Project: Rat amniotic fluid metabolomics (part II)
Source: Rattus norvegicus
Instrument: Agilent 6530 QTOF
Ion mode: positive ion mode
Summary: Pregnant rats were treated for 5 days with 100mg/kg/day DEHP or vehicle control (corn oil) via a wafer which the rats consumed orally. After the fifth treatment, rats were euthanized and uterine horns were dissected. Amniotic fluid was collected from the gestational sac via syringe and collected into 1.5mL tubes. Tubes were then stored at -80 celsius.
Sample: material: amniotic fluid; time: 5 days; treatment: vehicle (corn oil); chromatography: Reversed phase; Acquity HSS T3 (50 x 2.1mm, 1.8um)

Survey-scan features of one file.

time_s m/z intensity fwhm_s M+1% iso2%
607 168.987 1.8e3 7 - -
609 143.033 2.4e3 30 - -
610 136.041 1.8e3 7 - -
613 291.112 7.5e3 6 12 -
613 131.107 5.8e3 5 - -
613 123.057 4.5e3 6 - -
613 73.066 2.9e3 5 - -
613 151.039 1.9e3 3 - -
614 140.994 1.7e3 7 - -
619 139.966 1.8e3 79 - -
619 107.029 1.8e3 337 - -
621 291.113 5.7e3 5 - -
621 168.986 2.0e3 14 - -
622 131.107 5.4e3 5 - -
622 73.066 4.9e3 4 - -
622 123.057 4.4e3 5 - -
622 168.984 1.9e3 7 - -
625 151.040 2.1e3 6 - -
626 184.993 4.0e3 7 - -
627 136.042 2.0e3 26 - -
627 173.979 1.8e3 29 - -
628 144.983 1.7e3 4 - -
629 291.112 3.9e3 5 - -
630 131.106 2.4e3 5 - -
630 243.078 2.1e3 5 - -
631 213.159 3.3e3 5 20 -
632 184.991 4.5e3 7 - -
632 140.992 2.0e3 11 - -
633 168.986 2.1e3 7 - -
635 151.037 2.5e3 40 - -
635 186.993 2.4e3 62 - -
637 151.034 2.3e3 8 - -
638 184.994 3.6e3 3 - -
638 149.062 2.0e3 6 - -
638 179.105 7.4e3 5 13 -
638 149.060 2.2e3 7 - -
638 83.050 1.7e3 5 - -
639 223.130 2.2e3 15 - -
639 136.039 1.8e3 6 - -
640 285.096 5.7e3 5 17 -
640 269.135 2.4e3 4 - -
640 222.960 2.4e3 92 - -
641 569.314 2.1e3 5 29 -
641 247.095 3.4e3 5 - -
642 273.166 1.7e3 7 - -
644 144.985 2.3e3 138 - -
644 222.961 2.0e3 5 - -
645 171.102 6.0e3 5 - -
645 134.547 4.8e3 6 - -
645 227.061 3.8e3 5 - -
645 140.988 2.0e3 8 - -
645 125.542 1.8e3 6 - -
646 184.993 4.2e3 8 - -
646 268.088 3.0e3 6 - -
646 185.116 2.5e3 7 - -
648 168.988 1.9e3 3 - -
649 200.024 1.7e3 25 - -
649 213.109 1.7e3 6 - -
650 136.039 1.8e3 8 - -
650 136.043 1.9e3 8 - -
652 170.990 2.2e3 37 - -
655 173.978 1.8e3 33 - -
655 140.992 2.1e3 11 - -
656 222.962 2.0e3 7 - -
657 127.985 3.4e3 143 - -
658 186.992 2.3e3 5 - -
658 129.028 1.9e3 9 - -
658 136.044 1.7e3 3 - -
661 140.990 2.0e3 5 - -
661 136.040 1.8e3 4 - -
662 186.992 2.2e3 8 - -
665 143.031 2.3e3 6 - -
666 195.101 4.6e3 5 - -
666 186.989 2.0e3 7 - -
666 155.108 2.2e3 6 - -
667 227.126 4.7e3 8 - -
669 163.039 7.6e3 5 - -
669 139.966 1.7e3 10 - -
669 170.991 2.2e3 17 - -
669 137.524 2.1e3 6 - -
669 140.993 1.8e3 5 - -
670 163.041 7.0e3 6 - -
671 173.976 1.8e3 8 - -
674 151.037 2.5e3 120 - -
676 140.990 1.7e3 8 - -
676 168.016 1.7e3 93 - -
679 139.967 2.0e3 16 - -
680 229.141 7.4e3 5 - -
680 170.987 1.9e3 8 - -
681 140.994 1.7e3 4 - -
681 136.044 1.7e3 5 - -
683 200.025 1.9e3 30 - -
686 144.986 2.1e3 16 - -
687 178.123 1.8e3 92 - -
691 140.985 2.0e3 5 - -
692 310.203 2.3e3 6 - -
693 588.410 2.7e3 6 48 -
693 211.097 4.2e3 4 - -
694 186.993 2.6e3 42 - -
694 333.146 2.8e3 6 32 -
